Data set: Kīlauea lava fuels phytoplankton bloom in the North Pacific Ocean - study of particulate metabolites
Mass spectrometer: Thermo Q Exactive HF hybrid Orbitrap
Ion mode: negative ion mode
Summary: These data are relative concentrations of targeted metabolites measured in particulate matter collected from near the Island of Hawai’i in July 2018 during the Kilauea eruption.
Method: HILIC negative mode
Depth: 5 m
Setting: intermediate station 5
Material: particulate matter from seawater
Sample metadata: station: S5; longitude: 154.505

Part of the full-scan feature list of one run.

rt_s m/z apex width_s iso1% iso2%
58 124.9905 6.3e4 22 - -
59 227.7532 1.3e5 18 - -
59 134.8643 1.1e5 19 - -
59 239.1130 5.5e4 20 - -
59 268.0715 7.8e4 18 - -
61 172.0067 5.8e4 9 - -
61 196.9099 5.4e4 8 - -
62 61.0270 1.7e5 49 - -
62 281.2489 9.1e4 31 - -
63 61.0035 1.8e5 20 - -
63 61.0272 1.7e5 23 - -
63 240.8707 7.5e4 5 - -
63 156.9432 6.1e4 10 - -
64 366.0356 1.1e5 46 - -
64 72.9919 7.7e4 14 - -
64 63.9996 7.3e4 8 - -
64 238.1087 7.0e4 7 - -
66 280.2649 1.1e5 56 - -
67 227.7485 1.2e5 15 - -
68 103.0389 2.4e5 85 - -
68 348.8699 8.9e4 33 - -
68 87.0076 6.0e4 13 - -
69 60.9749 1.2e5 58 - -
69 210.9316 1.2e5 57 - -
70 134.9596 1.1e5 52 - -
70 79.9562 9.4e4 67 - -
71 60.9796 9.3e4 9 - -
71 165.0187 7.2e4 21 - -
72 61.0094 1.0e5 23 - -
73 61.0093 1.4e5 43 - -
74 227.0575 7.3e4 8 - -
75 141.0003 2.4e5 7 - -
75 212.8726 9.0e4 9 - -
75 148.1124 7.6e4 24 - -
76 292.8919 1.3e5 107 - -
76 61.0171 9.2e4 9 - -
77 74.9926 2.3e5 23 - -
77 60.9570 1.7e5 16 - -
77 238.1087 8.6e4 8 - -
77 239.1132 8.3e4 8 - -
78 310.9024 1.4e5 22 - -
78 164.0346 1.3e5 25 - -
79 214.0799 3.3e5 55 - -
79 61.0359 1.7e5 76 - -
79 227.7445 1.3e5 27 - -
79 233.1545 1.1e5 21 - -
79 411.0903 9.3e4 12 - -
79 137.0267 7.2e4 14 - -
79 473.2835 1.4e5 31 - -
80 283.6378 1.3e5 502 - -
80 366.0356 1.0e5 22 - -
80 171.8311 6.0e4 19 - -
81 60.9797 1.2e5 22 - -
81 562.8748 6.9e4 17 - -
82 286.9124 1.1e5 18 - -
82 240.8709 7.4e4 15 - -
83 210.9316 1.1e5 30 - -
83 212.8726 7.6e4 27 - -
84 208.9342 2.7e5 98 - -
84 356.0082 8.9e4 6 - -
85 377.1427 1.4e5 42 - -
85 107.0492 6.9e4 8 - -
86 199.0537 1.4e5 4 - -
86 238.1088 6.3e4 8 - -
87 109.0397 1.2e5 14 - -
88 317.1400 2.2e5 6 - -
88 263.1325 1.6e5 4 - -
88 194.9396 1.2e5 110 - -
89 61.0271 2.2e5 18 - -
89 60.9475 1.8e5 84 - -
89 255.0465 1.7e5 4 - -
90 265.1483 1.0e5 29 - -
90 311.1690 9.0e4 21 - -
91 247.1013 2.1e5 5 - -
91 346.8722 1.3e5 29 - -
92 320.9442 2.7e5 4 - -
92 358.1700 2.0e5 6 - -
92 344.1537 1.4e5 5 - -
93 322.9422 2.5e5 4 - -
93 314.1437 2.5e5 5 - -
93 338.1436 1.6e5 5 - -
93 61.0162 1.1e5 9 - -
93 212.1325 6.9e4 9 - -
93 312.1281 6.5e4 4 - -
94 277.1449 2.0e5 6 - -
94 239.1292 1.4e5 4 - -
94 371.0776 8.9e4 5 - -
95 305.0824 1.1e5 7 - -
95 60.9759 9.9e4 12 - -
95 222.9697 8.4e4 24 - -
95 348.8697 8.3e4 9 - -
95 411.0902 6.7e4 6 - -
95 309.1715 1.6e5 7 - -
95 278.1435 1.6e5 4 - -
95 227.2014 1.5e5 36 - -
95 277.1811 1.1e5 5 - -
95 96.9686 8.6e4 7 - -
96 229.1442 1.7e5 9 - -
96 61.0076 1.2e5 25 - -
96 236.1056 1.1e5 5 - -
96 227.0574 8.3e4 9 - -
96 311.2230 7.7e4 5 - -
96 117.0183 7.0e4 11 - -
98 401.0883 2.9e5 5 - -
98 241.1808 2.9e5 5 - -
98 249.1498 1.4e5 5 - -
98 283.1919 1.2e5 9 - -
98 220.1469 6.3e4 7 - -
99 185.1542 2.8e5 5 - -
99 331.1921 1.3e5 6 - -
99 227.7384 1.2e5 26 - -
99 201.1491 9.3e4 5 - -
99 148.1123 7.4e4 10 - -
99 151.0393 7.4e4 13 - -
100 162.9817 2.2e5 4 - -
100 118.9916 1.9e5 4 - -
100 187.1334 1.4e5 7 - -
100 333.2074 8.1e4 6 - -
101 209.1543 3.0e5 5 - -
101 227.1650 8.8e4 6 - -
101 325.1848 8.3e4 7 - -
102 285.2076 2.2e5 8 - -
102 209.0947 1.9e5 5 - -
103 84.0079 1.3e5 40 - -
103 243.1965 1.3e5 5 - -
103 96.9837 1.2e5 79 - -
105 61.0105 1.2e5 19 - -
105 165.0401 9.2e4 6 - -
105 125.8990 9.1e4 65 - -
105 392.1752 6.8e4 7 - -
106 213.1494 3.1e5 8 - -
107 229.1808 1.1e5 4 - -
107 61.0097 9.3e4 8 - -
108 60.9566 2.1e5 117 - -
108 61.0019 2.0e5 6 - -
108 177.0915 1.7e5 6 - -
108 241.1445 1.3e5 10 - -
108 329.2340 1.2e5 9 - -
109 89.0417 2.3e5 6 - -
109 199.1335 1.7e5 9 - -
109 305.0822 1.3e5 8 - -
109 124.9903 7.2e4 7 - -
109 281.2489 6.5e4 13 - -
110 479.7920 1.2e5 4 - -
112 159.1018 1.8e5 5 - -
112 215.1650 1.5e5 6 - -
112 89.0232 8.9e4 35 - -
112 87.0076 8.3e4 23 - -
112 257.1761 8.1e4 8 - -
112 227.1287 6.6e4 7 - -
113 60.9666 1.6e5 7 - -
113 96.9686 7.3e4 6 - -
114 61.0168 2.0e5 11 - -
114 336.3278 1.9e5 43 - -
114 60.9739 1.5e5 39 - -
114 112.9845 7.2e4 9 - -
115 240.8708 7.9e4 9 - -
116 185.1177 1.5e5 6 - -
116 148.1123 1.0e5 14 - -
116 183.1020 9.0e4 5 - -
116 243.1715 7.5e4 8 - -
117 60.8694 2.6e5 11 - -
117 60.9670 1.5e5 15 - -
117 158.9111 1.3e5 5 - -
117 165.0186 1.1e5 11 - -
117 107.0492 9.4e4 10 - -
118 366.0358 8.9e4 38 - -
119 201.1492 1.9e5 6 - -
119 60.9570 1.4e5 6 - -
119 160.9107 9.2e4 8 - -
119 310.9024 9.1e4 41 - -
119 238.1087 7.9e4 8 - -
120 61.0105 1.2e5 29 - -
120 311.1692 8.8e4 26 - -
121 280.2650 1.1e5 9 - -
121 79.9562 1.0e5 45 - -
121 233.1546 6.8e4 11 - -
122 60.8694 2.9e5 7 - -
122 171.1020 2.8e5 14 - -
122 286.9124 1.1e5 36 - -
122 82.9530 6.2e4 10 - -
123 213.9637 1.7e5 4 - -
123 112.9845 1.0e5 6 - -
123 325.1851 7.4e4 20 - -
123 135.0442 6.7e4 7 - -
123 145.0862 1.6e5 8 - -
123 61.0084 1.2e5 37 - -
124 227.7345 1.4e5 13 - -
126 281.2489 8.9e4 17 - -
127 117.0911 8.3e4 11 - -
127 212.8726 7.5e4 15 - -
127 211.2816 6.5e4 32 - -
127 128.0343 6.1e4 10 - -
128 473.2832 1.1e5 37 - -
128 84.0079 9.4e4 11 - -
128 96.9686 5.6e4 8 - -
129 411.0901 1.1e5 42 - -
129 233.1543 6.3e4 5 - -
130 107.0352 2.6e5 5 - -
130 154.0865 2.3e5 9 - -
